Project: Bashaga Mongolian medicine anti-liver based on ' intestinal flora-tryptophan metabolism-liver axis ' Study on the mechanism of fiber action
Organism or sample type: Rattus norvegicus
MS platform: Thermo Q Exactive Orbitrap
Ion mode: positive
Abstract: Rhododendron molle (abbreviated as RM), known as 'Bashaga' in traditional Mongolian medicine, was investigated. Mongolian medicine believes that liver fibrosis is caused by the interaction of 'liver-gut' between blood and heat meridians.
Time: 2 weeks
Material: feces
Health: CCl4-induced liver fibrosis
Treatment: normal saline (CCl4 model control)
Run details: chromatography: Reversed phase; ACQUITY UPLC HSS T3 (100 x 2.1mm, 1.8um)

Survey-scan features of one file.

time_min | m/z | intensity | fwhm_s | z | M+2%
3.94 | 613.3594 | 4.7e5 | 15 | 1 | -
3.94 | 615.2424 | 2.3e5 | 9 | - | -
3.94 | 112.5199 | 2.2e5 | 15 | - | -
3.94 | 177.1640 | 2.2e5 | 9 | - | -
3.98 | 401.3376 | 1.4e6 | 9 | - | -
3.98 | 369.2254 | 1.2e6 | 9 | - | -
3.98 | 329.2321 | 8.5e5 | 11 | - | -
3.98 | 401.1611 | 6.9e5 | 11 | - | -
3.98 | 473.3266 | 6.8e5 | 22 | - | -
3.98 | 401.2687 | 3.8e5 | 11 | - | -
3.98 | 417.2639 | 3.5e5 | 20 | - | -
3.98 | 373.3059 | 2.9e5 | 15 | - | -
3.98 | 225.1124 | 1.4e5 | 9 | - | -
3.98 | 464.3204 | 1.2e5 | 15 | - | -
3.98 | 183.9889 | 1.1e5 | 15 | - | -
3.98 | 257.1901 | 1.0e5 | 20 | - | -
4.01 | 182.1179 | 1.9e6 | 7 | - | -
4.01 | 363.3008 | 1.4e6 | 15 | 1 | -
4.01 | 130.0654 | 1.1e6 | 13 | - | -
4.01 | 122.0968 | 9.3e5 | 11 | - | -
4.01 | 384.2596 | 4.9e5 | 7 | - | -
4.01 | 321.2426 | 4.4e5 | 20 | - | -
4.01 | 416.2465 | 4.2e5 | 22 | - | -
4.01 | 195.1383 | 4.1e5 | 11 | - | -
4.01 | 361.2374 | 3.8e5 | 11 | - | -
4.01 | 219.1018 | 3.8e5 | 13 | - | -
4.01 | 245.1537 | 3.3e5 | 11 | - | -
4.01 | 399.2530 | 3.0e5 | 15 | - | -
4.01 | 442.2801 | 2.8e5 | 39 | - | -
4.01 | 417.2254 | 2.8e5 | 9 | - | -
4.01 | 411.2363 | 2.7e5 | 7 | - | -
4.01 | 397.2567 | 2.7e5 | 7 | - | -
4.01 | 417.3355 | 2.0e5 | 17 | - | -
4.01 | 459.2730 | 1.6e5 | 22 | - | -
4.01 | 299.2007 | 1.5e5 | 50 | - | -
4.01 | 191.1068 | 1.5e5 | 31 | - | -
4.01 | 228.2325 | 1.2e5 | 66 | - | -
4.05 | 391.2847 | 1.6e6 | 9 | 1 | -
4.05 | 297.2426 | 1.1e6 | 11 | - | -
4.05 | 246.0585 | 8.5e5 | 6 | - | -
4.05 | 367.3323 | 6.8e5 | 11 | - | -
4.05 | 214.2532 | 3.6e5 | 11 | - | -
4.09 | 333.2635 | 3.0e5 | 11 | - | -
4.12 | 345.1336 | 7.5e5 | 11 | - | -
4.12 | 197.0812 | 1.8e5 | 11 | - | -
4.12 | 439.2847 | 1.5e5 | 39 | - | -
4.12 | 317.2478 | 1.4e5 | 15 | - | -
4.12 | 440.3607 | 1.0e5 | 11 | - | -
4.16 | 347.3060 | 1.1e6 | 9 | - | -
4.16 | 309.1600 | 1.1e6 | 9 | - | -
4.16 | 277.2164 | 8.8e5 | 9 | - | -
4.16 | 302.2328 | 5.2e5 | 7 | - | -
4.16 | 331.2270 | 4.6e5 | 11 | - | -
4.16 | 229.1437 | 4.1e5 | 9 | - | -
4.16 | 407.2064 | 3.7e5 | 11 | - | -
4.16 | 393.2258 | 3.0e5 | 11 | - | -
4.16 | 453.3000 | 2.8e5 | 24 | - | -
4.16 | 433.3318 | 2.5e5 | 31 | - | -
4.16 | 313.2164 | 2.4e5 | 18 | - | -
4.16 | 379.2467 | 2.3e5 | 9 | - | -
4.16 | 151.0355 | 2.3e5 | 22 | - | -
4.16 | 323.2219 | 1.9e5 | 42 | - | -
4.16 | 165.1277 | 1.9e5 | 24 | - | -
4.16 | 447.2733 | 1.7e5 | 7 | - | -
4.16 | 296.2302 | 1.7e5 | 22 | - | -
4.16 | 343.1177 | 1.6e5 | 7 | - | -
4.16 | 359.2692 | 1.6e5 | 17 | - | -
4.16 | 416.3243 | 1.4e5 | 26 | - | -
4.16 | 285.2063 | 1.3e5 | 9 | - | -
4.16 | 467.3162 | 1.2e5 | 29 | - | -
4.16 | 223.1330 | 1.2e5 | 22 | - | -
4.16 | 143.1069 | 1.1e5 | 18 | - | -
4.16 | 175.1119 | 1.1e5 | 22 | - | -
4.16 | 485.2891 | 1.0e5 | 22 | - | -
4.20 | 377.1962 | 1.9e6 | 11 | 1 | -
4.20 | 339.1705 | 1.7e6 | 9 | - | -
4.20 | 249.1851 | 8.4e5 | 9 | - | -
4.20 | 123.0444 | 6.6e5 | 9 | - | -
4.20 | 471.3109 | 5.3e5 | 22 | 1 | -
4.20 | 389.1961 | 4.1e5 | 13 | - | -
4.20 | 147.0442 | 3.3e5 | 11 | - | -
4.20 | 341.1751 | 3.2e5 | 9 | - | -
4.20 | 133.0650 | 3.0e5 | 13 | - | -
4.20 | 267.1956 | 2.9e5 | 11 | - | -
4.20 | 221.1174 | 2.5e5 | 13 | - | -
4.20 | 249.1485 | 1.9e5 | 18 | - | -
4.20 | 144.0810 | 1.8e5 | 13 | - | -
4.20 | 136.0759 | 1.3e5 | 42 | - | -
4.20 | 177.0913 | 1.1e5 | 18 | - | -
4.23 | 299.1276 | 8.8e5 | 11 | - | -
4.23 | 351.2531 | 7.0e5 | 9 | - | -
4.23 | 277.1436 | 6.0e5 | 11 | - | -
4.23 | 329.1386 | 3.3e5 | 9 | - | -
4.23 | 267.1591 | 2.8e5 | 9 | - | -
4.23 | 337.2526 | 2.3e5 | 11 | - | -
4.23 | 257.2265 | 2.0e5 | 11 | - | -
4.23 | 366.3200 | 1.7e5 | 11 | - | -
4.23 | 207.0177 | 1.2e5 | 15 | - | -
4.27 | 359.1490 | 1.3e6 | 11 | 1 | -
4.27 | 429.1183 | 9.5e5 | 9 | - | -
4.27 | 431.3159 | 9.2e5 | 18 | 1 | -
4.27 | 347.2219 | 8.3e5 | 9 | - | -
4.27 | 437.3023 | 8.0e5 | 13 | 1 | -
4.27 | 383.3273 | 6.7e5 | 13 | - | -
4.27 | 443.3163 | 6.6e5 | 18 | - | -
4.27 | 926.7190 | 6.5e5 | 9 | 1 | -
4.27 | 260.2586 | 6.1e5 | 9 | - | -
4.27 | 425.3050 | 4.1e5 | 22 | 1 | -
4.27 | 630.2542 | 3.1e5 | 9 | - | -
4.27 | 365.2326 | 3.0e5 | 9 | - | -
4.27 | 635.2100 | 2.7e5 | 9 | - | -
4.27 | 646.2856 | 2.6e5 | 11 | - | -
4.27 | 383.2581 | 1.6e5 | 33 | - | -
4.27 | 407.2946 | 1.5e5 | 46 | - | -
4.31 | 177.0548 | 1.2e6 | 9 | - | -
4.31 | 496.3093 | 2.1e5 | 9 | - | -
4.34 | 275.1279 | 1.1e6 | 7 | - | -
4.34 | 151.0756 | 7.1e5 | 9 | - | -
4.34 | 136.0217 | 6.5e5 | 15 | - | -
4.34 | 411.3260 | 6.4e5 | 9 | - | -
4.34 | 230.2481 | 6.2e5 | 9 | - | -
4.34 | 943.5263 | 5.6e5 | 9 | - | -
4.34 | 247.1331 | 4.0e5 | 13 | - | -
4.34 | 427.2674 | 2.3e5 | 15 | - | -
4.34 | 403.2845 | 2.3e5 | 15 | - | -
4.34 | 265.1438 | 2.1e5 | 9 | - | -
4.38 | 167.1433 | 1.6e6 | 7 | - | -
4.38 | 114.0917 | 1.5e6 | 107 | - | -
4.38 | 185.1539 | 1.5e6 | 7 | - | -
4.38 | 326.1050 | 1.3e6 | 7 | - | -
4.38 | 595.3490 | 1.2e6 | 11 | 1 | -
4.38 | 227.1643 | 9.9e5 | 7 | - | -
4.38 | 290.2691 | 9.2e5 | 9 | - | -
4.38 | 149.1327 | 9.1e5 | 11 | - | -
4.38 | 441.3367 | 7.9e5 | 15 | 1 | -
4.38 | 421.3077 | 4.2e5 | 9 | - | -
4.38 | 459.3474 | 4.2e5 | 18 | 1 | -
4.38 | 651.2412 | 3.8e5 | 13 | - | -
4.38 | 489.3210 | 3.7e5 | 39 | 1 | -
4.38 | 673.2901 | 3.4e5 | 7 | - | -
4.38 | 163.0755 | 3.4e5 | 26 | - | -
4.38 | 253.2164 | 3.2e5 | 9 | - | -
4.38 | 222.1126 | 3.0e5 | 13 | - | -
4.38 | 243.1381 | 2.3e5 | 9 | - | -
4.38 | 470.2754 | 2.3e5 | 18 | - | -
4.38 | 475.3056 | 2.2e5 | 26 | - | -
4.38 | 505.3153 | 1.8e5 | 20 | - | -
4.38 | 619.3119 | 1.8e5 | 11 | - | -
4.38 | 307.1908 | 1.7e5 | 33 | - | -
4.38 | 213.1486 | 1.7e5 | 9 | - | -
4.38 | 409.2205 | 1.5e5 | 22 | - | -
4.38 | 125.0964 | 1.5e5 | 44 | - | -
4.38 | 473.2901 | 1.4e5 | 37 | - | -
4.38 | 343.2270 | 1.4e5 | 46 | - | -
4.38 | 191.1433 | 1.3e5 | 31 | - | -
4.38 | 430.3038 | 1.2e5 | 31 | - | -
4.38 | 305.2112 | 1.1e5 | 53 | - | -
4.38 | 411.2356 | 1.0e5 | 13 | - | -
4.42 | 316.2848 | 1.2e6 | 9 | - | -
4.42 | 355.2954 | 1.1e6 | 7 | - | -
4.42 | 315.2532 | 9.7e5 | 9 | - | -
4.42 | 255.2108 | 8.9e5 | 9 | - | -
4.42 | 373.3061 | 7.4e5 | 13 | - | -
4.42 | 333.2636 | 6.6e5 | 11 | - | -
4.42 | 311.2369 | 6.3e5 | 11 | - | -
4.42 | 464.3203 | 5.8e5 | 11 | 1 | -
4.42 | 447.2569 | 5.7e5 | 11 | - | -
4.42 | 303.1705 | 5.1e5 | 9 | - | -
4.42 | 469.3316 | 5.1e5 | 11 | - | -
4.42 | 193.1225 | 4.5e5 | 11 | - | -
4.42 | 425.2750 | 3.9e5 | 11 | - | -
4.42 | 325.2738 | 3.8e5 | 11 | - | -
4.42 | 383.2769 | 3.1e5 | 9 | - | -
4.42 | 417.2255 | 2.2e5 | 18 | - | -
4.42 | 261.2214 | 2.0e5 | 13 | - | -
4.42 | 451.3205 | 2.0e5 | 13 | - | -
4.42 | 387.1824 | 1.9e5 | 13 | - | -
4.42 | 195.1020 | 1.7e5 | 24 | - | -
4.42 | 365.1951 | 1.6e5 | 35 | - | -
4.42 | 108.0233 | 1.5e5 | 46 | - | -
4.42 | 478.3382 | 1.5e5 | 9 | - | -
4.42 | 381.2260 | 1.4e5 | 29 | - | -
4.42 | 325.2162 | 1.4e5 | 31 | - | -
4.42 | 261.1850 | 1.3e5 | 35 | - | -
4.42 | 214.2166 | 1.2e5 | 55 | - | -
4.42 | 369.2271 | 1.2e5 | 13 | - | -
4.42 | 447.3470 | 1.1e5 | 33 | - | -
4.42 | 179.1432 | 1.0e5 | 11 | - | -
4.45 | 259.0967 | 9.1e5 | 9 | - | -
4.45 | 164.0670 | 2.6e5 | 20 | - | -
4.45 | 121.0651 | 1.6e5 | 22 | - | -
4.49 | 480.3146 | 1.8e6 | 11 | 1 | -
4.49 | 271.1153 | 6.1e5 | 13 | - | -
4.49 | 289.1071 | 5.0e5 | 9 | - | -
4.49 | 363.2166 | 3.6e5 | 18 | - | -
4.49 | 349.3214 | 3.4e5 | 9 | - | -
4.49 | 815.2879 | 3.1e5 | 9 | - | -
4.49 | 354.2124 | 2.9e5 | 9 | - | -
4.49 | 343.2633 | 2.4e5 | 15 | - | -
4.49 | 289.2527 | 1.9e5 | 18 | - | -
